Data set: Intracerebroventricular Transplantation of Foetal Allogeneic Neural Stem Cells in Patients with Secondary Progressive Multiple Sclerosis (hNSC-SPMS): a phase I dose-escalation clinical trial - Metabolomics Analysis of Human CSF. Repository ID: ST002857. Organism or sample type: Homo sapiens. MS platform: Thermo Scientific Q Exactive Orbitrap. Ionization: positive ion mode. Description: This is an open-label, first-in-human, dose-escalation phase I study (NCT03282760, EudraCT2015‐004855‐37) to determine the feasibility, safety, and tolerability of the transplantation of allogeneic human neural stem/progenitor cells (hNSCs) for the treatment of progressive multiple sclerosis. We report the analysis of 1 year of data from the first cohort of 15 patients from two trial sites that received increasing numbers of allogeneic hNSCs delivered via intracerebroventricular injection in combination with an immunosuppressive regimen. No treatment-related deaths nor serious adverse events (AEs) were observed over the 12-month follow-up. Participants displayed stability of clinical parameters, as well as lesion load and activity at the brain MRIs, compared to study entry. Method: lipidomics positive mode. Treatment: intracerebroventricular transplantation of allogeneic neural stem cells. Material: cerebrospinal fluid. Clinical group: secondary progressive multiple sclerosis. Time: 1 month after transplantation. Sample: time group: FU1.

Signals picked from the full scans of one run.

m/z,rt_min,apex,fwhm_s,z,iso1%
593.157,1.07,1.9e4,14,-,-
226.144,1.07,1.7e4,13,-,-
241.086,1.09,2.2e5,62,-,-
487.092,1.09,1.5e5,9,1,31
167.048,1.09,1.4e5,63,-,-
297.204,1.09,1.0e5,5,-,-
331.188,1.09,8.0e4,6,-,-
385.119,1.09,6.6e4,6,-,-
503.065,1.09,6.1e4,6,-,-
269.211,1.09,5.2e4,61,-,-
335.125,1.09,4.9e4,24,-,-
465.110,1.09,4.9e4,5,-,-
521.183,1.09,3.2e4,18,-,-
437.272,1.09,3.1e4,18,-,-
201.097,1.09,2.6e4,21,-,-
158.012,1.11,9.4e4,62,-,-
367.070,1.11,7.3e4,51,-,-
221.117,1.11,6.0e4,14,-,-
202.056,1.11,4.5e4,37,-,-
448.100,1.11,3.7e4,6,-,-
146.154,1.11,2.4e4,17,-,-
300.024,1.11,1.8e4,17,-,-
348.289,1.13,3.3e4,5,-,-
361.102,1.13,3.0e4,19,-,-
255.194,1.13,2.5e4,9,-,-
204.117,1.13,2.4e4,19,-,-
319.055,1.13,2.2e4,12,-,-
471.214,1.13,1.9e4,14,-,-
359.056,1.15,1.5e5,14,-,-
326.093,1.15,1.2e5,79,-,-
327.253,1.15,8.7e4,31,-,-
360.151,1.15,7.0e4,7,-,-
290.269,1.15,2.6e4,22,-,-
334.116,1.17,2.6e5,7,-,-
161.066,1.17,1.8e5,97,-,-
419.065,1.17,1.0e5,7,-,-
342.071,1.17,6.7e4,47,-,-
333.085,1.17,5.9e4,9,-,-
265.089,1.19,3.0e5,6,-,-
284.029,1.19,2.9e5,6,-,-
266.998,1.19,2.9e5,7,-,-
287.097,1.19,2.8e5,7,-,-
230.998,1.19,2.3e5,6,-,-
252.035,1.19,2.3e5,7,-,-
267.034,1.19,2.0e5,7,-,-
270.068,1.19,2.0e5,6,-,-
140.002,1.19,1.9e5,93,-,-
268.088,1.19,1.8e5,9,-,-
208.031,1.19,1.7e5,7,-,-
253.996,1.19,1.6e5,7,-,-
253.016,1.19,1.6e5,6,-,-
289.076,1.19,1.6e5,7,-,-
254.014,1.19,1.5e5,6,-,-
290.058,1.19,1.5e5,5,-,-
433.062,1.19,1.5e5,5,-,-
487.078,1.19,1.2e5,5,-,-
308.116,1.19,1.2e5,7,-,-
449.049,1.19,1.0e5,5,-,-
273.045,1.19,9.5e4,6,-,-
193.016,1.19,9.2e4,6,-,-
345.102,1.19,8.5e4,7,-,-
291.056,1.19,8.1e4,7,-,-
273.027,1.19,7.7e4,5,-,-
247.012,1.19,7.6e4,7,-,-
438.614,1.19,6.9e4,7,-,-
310.095,1.19,6.9e4,5,-,-
479.319,1.19,6.8e4,30,-,-
268.066,1.19,6.8e4,5,-,-
327.147,1.19,6.5e4,9,-,-
234.007,1.19,6.0e4,5,-,-
327.095,1.19,5.0e4,40,-,-
158.117,1.19,4.7e4,80,-,-
146.117,1.19,4.5e4,64,-,-
569.192,1.19,3.4e4,56,-,-
155.118,1.19,3.0e4,51,-,-
168.055,1.21,3.1e5,6,-,-
171.014,1.21,3.0e5,6,-,-
266.087,1.21,2.9e5,7,-,-
268.978,1.21,2.9e5,6,-,-
179.877,1.21,2.9e5,7,-,-
415.087,1.21,2.7e5,6,-,-
230.981,1.21,2.3e5,7,-,-
288.078,1.21,2.2e5,7,-,-
373.081,1.21,2.1e5,13,-,-
153.003,1.21,2.1e5,5,-,-
194.030,1.21,2.1e5,5,-,-
192.091,1.21,2.0e5,5,-,-
152.024,1.21,2.0e5,5,-,-
303.055,1.21,1.8e5,6,-,-
417.123,1.21,1.8e5,7,-,-
251.003,1.21,1.7e5,7,-,-
192.979,1.21,1.7e5,7,-,-
193.050,1.21,1.7e5,5,-,-
170.034,1.21,1.6e5,5,-,-
133.013,1.21,1.6e5,6,-,-
153.021,1.21,1.5e5,5,-,-
177.126,1.21,1.5e5,7,-,-
271.065,1.21,1.4e5,7,-,-
255.108,1.21,1.3e5,7,-,-
308.025,1.21,1.1e5,7,-,-
134.640,1.21,1.1e5,7,-,-
253.146,1.21,1.0e5,6,-,-
171.031,1.21,1.0e5,4,-,-
272.047,1.21,9.7e4,7,-,-
208.040,1.21,9.3e4,7,-,-
291.038,1.21,7.4e4,9,-,-
670.218,1.21,7.2e4,38,1,56
265.018,1.21,6.6e4,10,-,-
447.164,1.21,6.4e4,10,-,-
235.118,1.21,6.3e4,5,-,-
184.045,1.21,6.2e4,73,-,-
178.475,1.21,5.8e4,5,-,-
200.023,1.21,5.2e4,52,-,-
294.243,1.21,5.0e4,22,-,-
203.088,1.21,5.0e4,30,-,-
286.078,1.21,4.9e4,40,-,-
582.207,1.21,4.5e4,52,-,-
345.084,1.21,4.0e4,6,-,-
185.082,1.23,2.1e5,103,-,-
473.081,1.23,1.6e5,4,-,-
361.007,1.23,1.5e5,4,-,-
298.274,1.23,1.1e5,7,-,-
455.253,1.23,1.1e5,7,-,-
320.256,1.23,9.6e4,7,-,-
288.253,1.23,6.8e4,11,-,-
356.327,1.23,6.7e4,9,-,-
436.055,1.23,6.7e4,6,-,-
218.070,1.23,6.4e4,54,-,-
313.143,1.23,6.1e4,25,-,-
237.079,1.23,6.1e4,11,-,-
227.200,1.23,5.6e4,11,-,-
225.160,1.23,5.4e4,80,-,-
283.263,1.23,5.2e4,25,-,-
461.289,1.23,5.0e4,23,-,-
171.149,1.23,4.9e4,81,-,-
521.136,1.23,4.2e4,61,-,-
197.128,1.23,2.9e4,56,-,-
390.321,1.26,1.8e5,6,-,-
411.250,1.26,1.4e5,7,-,-
431.347,1.26,1.3e5,8,-,-
397.292,1.26,1.1e5,13,-,-
374.298,1.26,7.5e4,9,-,-
274.274,1.26,4.8e4,32,-,-
281.247,1.26,4.3e4,22,-,-
170.117,1.28,1.3e5,177,-,-
304.300,1.28,6.1e4,13,-,-
303.077,1.28,5.4e4,42,-,-
158.049,1.28,3.9e4,61,-,-
597.200,1.28,3.8e4,59,-,-
269.247,1.30,6.5e4,42,-,-
596.202,1.30,5.7e4,59,-,-
487.110,1.30,3.0e4,8,-,-
183.011,1.30,2.5e4,9,-,-
279.232,1.32,6.6e4,47,-,-
230.248,1.32,4.8e4,21,-,-
179.076,1.32,4.0e4,14,-,-
248.005,1.32,3.7e4,15,-,-
199.075,1.32,3.6e4,11,-,-
202.056,1.32,3.4e4,13,-,-
160.045,1.32,2.7e4,10,-,-
561.130,1.32,2.7e4,9,-,-
335.125,1.34,4.8e4,15,-,-
185.128,1.34,3.5e4,13,-,-
486.095,1.36,1.2e5,8,-,-
200.201,1.36,7.0e4,6,-,-
260.080,1.36,3.8e4,14,-,-
556.441,1.36,3.5e4,10,-,-
198.989,1.36,2.8e4,5,-,-
201.097,1.36,2.7e4,8,-,-
296.258,1.38,1.6e5,15,1,18
496.340,1.38,6.1e4,5,-,-
202.129,1.38,6.1e4,64,-,-
354.311,1.38,5.1e4,9,-,-
468.389,1.38,4.9e4,8,-,-
290.269,1.38,3.8e4,14,-,-
267.171,1.38,3.6e4,11,-,-
390.298,1.38,2.6e4,10,-,-
149.023,1.40,1.6e5,26,-,-
301.141,1.40,1.3e5,13,-,-
205.086,1.40,1.0e5,16,-,-
209.081,1.40,6.4e4,14,-,-
389.015,1.40,6.1e4,16,1,41
228.232,1.40,5.0e4,14,-,-
218.106,1.40,4.1e4,13,-,-
426.368,1.40,3.9e4,15,-,-
279.148,1.40,3.8e4,16,-,-
186.149,1.40,3.1e4,10,-,-
286.996,1.40,2.7e4,13,-,-
669.221,1.43,1.0e5,76,-,-
539.128,1.43,9.8e4,5,-,-
262.150,1.43,4.8e4,51,-,-
447.099,1.45,1.9e5,10,-,-
577.084,1.45,8.5e4,5,-,-
251.164,1.45,7.3e4,37,-,-
278.248,1.45,5.8e4,9,-,-
395.226,1.45,5.6e4,28,-,-
419.262,1.45,5.1e4,34,-,-
204.090,1.45,4.4e4,59,-,-
437.273,1.45,3.7e4,14,-,-
596.224,1.45,3.1e4,6,-,-
